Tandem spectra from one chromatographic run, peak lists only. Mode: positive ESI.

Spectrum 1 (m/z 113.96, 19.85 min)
# Main peaks, above 25% of base peak
51.895	65.975	79.953	79.996	80.954	87.056	96.080

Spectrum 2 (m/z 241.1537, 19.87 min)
# Main peaks, above 25% of base peak
223.144	224.128
# Other peaks, below 25%
100.112	114.091	143.118	171.149	182.118	197.165	205.134

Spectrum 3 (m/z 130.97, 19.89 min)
# Main peaks, above 25% of base peak
112.956	130.967
# Other peaks, below 25%
89.940	102.948	119.951

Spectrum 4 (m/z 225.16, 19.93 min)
# Main peaks, above 25% of base peak
98.096	207.149	208.133
# Other peaks, below 25%
100.112	105.033	117.139	143.118	147.044	178.123	196.133	198.149

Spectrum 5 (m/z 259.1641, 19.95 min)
# Main peaks, above 25% of base peak
98.096	100.112	114.091	156.138	212.946	214.144	223.144	225.160	241.155	242.139
# Other peaks, below 25%
84.081	96.081	113.107	117.139	131.118	143.118	152.071	171.149	180.138	187.144	205.134	224.128

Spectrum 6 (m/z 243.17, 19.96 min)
# Main peaks, above 25% of base peak
225.160	226.144
# Other peaks, below 25%
100.112	117.139	127.123	197.165	199.181	207.149	208.133	214.144	224.148

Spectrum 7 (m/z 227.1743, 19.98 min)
# Main peaks, above 25% of base peak
209.165
# Other peaks, below 25%
100.112	117.139	227.176

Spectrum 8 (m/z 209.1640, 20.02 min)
# Main peaks, above 25% of base peak
84.081	98.096	209.165
# Other peaks, below 25%
67.054	83.085	100.112	119.951	126.091	127.087	164.143	166.159	181.170	192.138

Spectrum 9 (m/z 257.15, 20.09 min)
# Main peaks, above 25% of base peak
212.128	239.139
# Other peaks, below 25%
84.081	128.071	182.118	184.097	194.118	211.144	212.925	229.155	238.917	240.123

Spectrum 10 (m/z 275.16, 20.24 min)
# Main peaks, above 25% of base peak
230.139	257.150
# Other peaks, below 25%
86.096	100.076	128.071	136.112	154.123	156.138	182.118	184.097	184.133	186.113	200.152	202.108	204.045	212.128	227.139	231.170	239.139	241.155	258.134	258.158

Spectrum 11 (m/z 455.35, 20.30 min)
# Main peaks, above 25% of base peak
437.313
# Other peaks, below 25%
116.018	143.822	159.120	171.955	208.957	209.164	220.835	224.805	227.176	228.179	255.876	276.078	316.347	370.228	370.241	394.057	395.010	410.968	438.031	449.426	452.369

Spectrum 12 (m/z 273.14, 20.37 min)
# Main peaks, above 25% of base peak
100.076	228.123	255.134
# Other peaks, below 25%
96.081	128.071	170.081	182.081	184.097	196.097	200.092	201.124	203.139	210.113	214.108	226.132	229.098	237.124	238.108	239.139	254.869	256.118

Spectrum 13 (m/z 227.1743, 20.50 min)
# Main peaks, above 25% of base peak
209.165
# Other peaks, below 25%
100.112	117.139	227.176

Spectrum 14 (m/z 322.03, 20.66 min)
# Main peaks, above 25% of base peak
251.034	295.024	304.024
# Other peaks, below 25%
223.039

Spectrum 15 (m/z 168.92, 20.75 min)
# Main peaks, above 25% of base peak
148.041	157.046
# Other peaks, below 25%
112.076	119.951	127.039	149.041	149.048	150.056	150.908	150.914	151.075	151.112	151.896	152.107	158.046	158.053	166.051

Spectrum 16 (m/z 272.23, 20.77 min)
# Main peaks, above 25% of base peak
190.940	225.160	227.175	244.202	253.897	254.045	254.149	254.158	254.186	255.170
# Other peaks, below 25%
119.951	209.165	226.192	227.110	230.881	245.941	248.891	253.836	254.122	254.868	258.887	262.983

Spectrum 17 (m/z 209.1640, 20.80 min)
# Main peaks, above 25% of base peak
100.112	127.087	139.087	209.165
# Other peaks, below 25%
82.065	83.086	84.081	96.081	98.097	110.060	192.139

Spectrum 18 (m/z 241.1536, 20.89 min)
# Main peaks, above 25% of base peak
223.144
# Other peaks, below 25%
96.081	100.112	114.091	143.118	171.149	182.118	197.165	205.134	224.128

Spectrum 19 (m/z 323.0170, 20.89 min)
# Main peaks, above 25% of base peak
251.034	295.024	304.024	323.019
# Other peaks, below 25%
223.039	305.028

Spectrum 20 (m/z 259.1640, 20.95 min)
# Main peaks, above 25% of base peak
100.112	114.091	214.144	223.144	225.160	241.155	242.139
# Other peaks, below 25%
84.081	96.081	98.096	113.107	117.139	131.118	143.118	152.071	156.138	171.149	180.138	187.144	205.134	212.946	224.128

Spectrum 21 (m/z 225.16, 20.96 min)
# Main peaks, above 25% of base peak
98.096	207.149	208.133
# Other peaks, below 25%
100.112	117.139	143.118	178.123	196.133	198.149

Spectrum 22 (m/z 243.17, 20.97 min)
# Main peaks, above 25% of base peak
225.160	226.144
# Other peaks, below 25%
100.112	117.139	127.123	197.165	207.149	208.133	224.148

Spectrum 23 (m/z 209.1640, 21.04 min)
# Main peaks, above 25% of base peak
84.081	98.096	209.165
# Other peaks, below 25%
67.054	83.085	85.084	99.100	100.112	105.935	119.951	126.091	164.143	166.159	167.163	181.170	191.154	192.138

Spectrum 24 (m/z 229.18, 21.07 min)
# Main peaks, above 25% of base peak
209.165	211.172
# Other peaks, below 25%
100.112	119.951

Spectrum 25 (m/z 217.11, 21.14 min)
# Main peaks, above 25% of base peak
155.070	173.081	199.097
# Other peaks, below 25%
111.044	111.080

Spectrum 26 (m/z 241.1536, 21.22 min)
# Main peaks, above 25% of base peak
223.144	224.148	225.132
# Other peaks, below 25%
100.112	113.107	114.091	115.095	143.118	144.121	172.153	198.169	205.134	206.137	215.929	224.001	224.128

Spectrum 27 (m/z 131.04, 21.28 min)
# Main peaks, above 25% of base peak
112.956
# Other peaks, below 25%
119.951	120.024

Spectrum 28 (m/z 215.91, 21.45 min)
# Main peaks, above 25% of base peak
187.087	197.901	198.055	215.912
# Other peaks, below 25%
58.067	65.936	65.942	71.882	72.095	85.049	98.873	105.935	119.951	123.945	167.156	171.930	173.973	174.956	184.856	188.070	192.052	197.972

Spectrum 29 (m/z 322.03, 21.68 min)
# Main peaks, above 25% of base peak
251.034	295.024	304.024
# Other peaks, below 25%
223.039

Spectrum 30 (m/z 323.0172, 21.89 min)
# Main peaks, above 25% of base peak
251.034	295.024	304.024	323.019
# Other peaks, below 25%
223.039	305.028

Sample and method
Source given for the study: environmental samples
Acquired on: LTQ Orbitrap Velos Pro
Study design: Stream water from hydraulic-fracturing-impacted and unimpacted streams was amended with the biocide DBNPA and incubated in microcosms. The study looks for DBNPA degradation products and brominated by-products over time in biotic and abiotic microcosms.
Preparation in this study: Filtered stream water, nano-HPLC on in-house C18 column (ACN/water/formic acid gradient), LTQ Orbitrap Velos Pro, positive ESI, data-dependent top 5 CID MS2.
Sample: material: stream water; time: day 0; treatment: DBNPA biocide; health: hydraulic fracturing unimpacted; setting: East Elk stream; microcosm type: biotic
Project: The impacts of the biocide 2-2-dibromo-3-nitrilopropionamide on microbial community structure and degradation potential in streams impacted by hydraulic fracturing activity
